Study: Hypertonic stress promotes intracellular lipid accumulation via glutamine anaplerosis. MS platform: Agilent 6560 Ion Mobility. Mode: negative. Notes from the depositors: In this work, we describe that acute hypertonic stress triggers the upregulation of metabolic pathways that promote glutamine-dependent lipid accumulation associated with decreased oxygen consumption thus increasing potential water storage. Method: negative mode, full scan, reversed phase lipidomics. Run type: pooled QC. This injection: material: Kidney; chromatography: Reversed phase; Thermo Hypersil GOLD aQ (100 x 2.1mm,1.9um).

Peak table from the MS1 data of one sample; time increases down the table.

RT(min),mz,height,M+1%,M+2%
15.63,1002.7532,1.0e4,-,-
15.63,212.9976,8.2e3,-,-
15.65,861.0551,1.1e4,-,-
15.65,303.0031,1.1e4,-,-
15.65,1011.7594,9.4e3,-,-
15.67,706.6374,2.0e4,68,-
15.67,1194.9243,1.3e4,-,-
15.67,817.5958,1.3e4,-,-
15.67,347.0072,1.0e4,-,-
15.67,267.0007,9.9e3,-,-
15.67,243.0039,9.0e3,-,-
15.67,219.0040,8.8e3,-,-
15.67,762.5648,8.5e3,-,-
15.67,1033.0657,8.5e3,-,-
15.67,891.8234,7.7e3,-,-
15.68,843.6012,1.1e4,-,-
15.68,263.0034,1.1e4,-,-
15.68,798.6325,1.0e4,-,-
15.68,425.0163,1.0e4,-,-
15.68,251.0037,9.9e3,-,-
15.70,731.7274,1.9e4,57,-
15.70,264.9960,1.3e4,-,-
15.70,581.0226,1.3e4,-,-
15.70,806.6218,1.3e4,-,-
15.70,336.9997,1.2e4,-,-
15.72,790.5516,1.8e4,-,-
15.72,830.5972,1.7e4,-,-
15.72,276.9967,1.4e4,-,-
15.72,311.0042,9.4e3,-,-
15.72,1057.0712,9.1e3,-,-
15.73,772.6239,2.0e4,56,-
15.73,230.9877,1.4e4,-,-
15.73,901.6691,1.1e4,-,-
15.73,771.6353,1.1e4,-,-
15.73,810.5281,9.7e3,-,-
15.75,845.7942,2.5e4,62,-
15.75,735.0451,1.2e4,-,-
15.75,231.0040,1.2e4,-,-
15.75,875.6612,1.0e4,-,-
15.75,1047.0658,8.7e3,-,-
15.75,774.5600,7.9e3,-,-
15.77,652.6249,1.7e4,-,-
15.77,675.0392,1.3e4,-,-
15.77,914.6688,1.1e4,-,-
15.77,252.9909,9.9e3,-,-
15.77,187.0000,9.4e3,-,-
15.77,1059.0679,8.8e3,-,-
15.77,931.8613,8.4e3,-,-
15.78,165.0406,2.5e4,-,-
15.78,1470.3639,1.6e4,115,90
15.78,273.0156,1.1e4,-,-
15.78,797.6065,9.3e3,-,-
15.78,1023.0685,8.5e3,-,-
15.78,1071.0702,8.0e3,-,-
15.80,761.7373,2.5e4,56,-
15.80,983.7326,1.7e4,-,-
15.80,733.7240,1.1e4,-,-
15.80,979.0646,9.7e3,-,-
15.80,220.9851,8.2e3,-,-
15.82,1191.7811,2.3e4,72,-
15.82,666.5105,1.3e4,-,-
15.82,1035.7640,1.3e4,82,-
15.82,267.0003,1.1e4,-,-
15.82,296.9978,1.0e4,-,-
15.82,1031.0627,8.6e3,-,-
15.83,896.6749,2.0e4,63,-
15.83,1165.7643,1.7e4,65,-
15.83,285.0013,1.3e4,-,-
15.83,952.7373,1.0e4,-,-
15.83,1021.0678,9.1e3,-,-
15.83,1007.0658,9.0e3,-,-
15.83,1049.0657,8.5e3,-,-
15.83,1101.0713,7.7e3,-,-
15.85,289.0078,1.4e4,-,-
15.85,407.0142,1.2e4,-,-
15.85,270.9990,1.0e4,-,-
15.85,1013.0685,9.4e3,-,-
15.85,255.0026,9.0e3,-,-
15.86,1012.7728,1.5e4,67,-
15.86,315.0062,1.2e4,-,-
15.86,279.0033,1.0e4,-,-
15.86,973.0629,9.6e3,-,-
15.86,1089.0651,7.8e3,-,-
15.88,814.6337,2.4e4,54,-
15.88,817.7972,1.8e4,59,-
15.88,305.0072,1.3e4,-,-
15.88,250.9943,9.8e3,-,-
15.88,993.0659,9.5e3,-,-
15.88,1001.0645,8.8e3,-,-
15.88,1041.0691,8.5e3,-,-
15.88,1029.0683,8.3e3,-,-
15.88,1055.0720,8.0e3,-,-
15.90,938.6840,1.7e4,70,-
15.90,286.9990,1.6e4,-,-
15.90,369.0040,1.5e4,-,-
15.90,254.9879,1.3e4,-,-
15.90,449.0161,1.3e4,-,-
15.90,369.0342,1.1e4,-,-
15.90,815.7851,1.1e4,-,-
15.90,859.8139,9.0e3,-,-
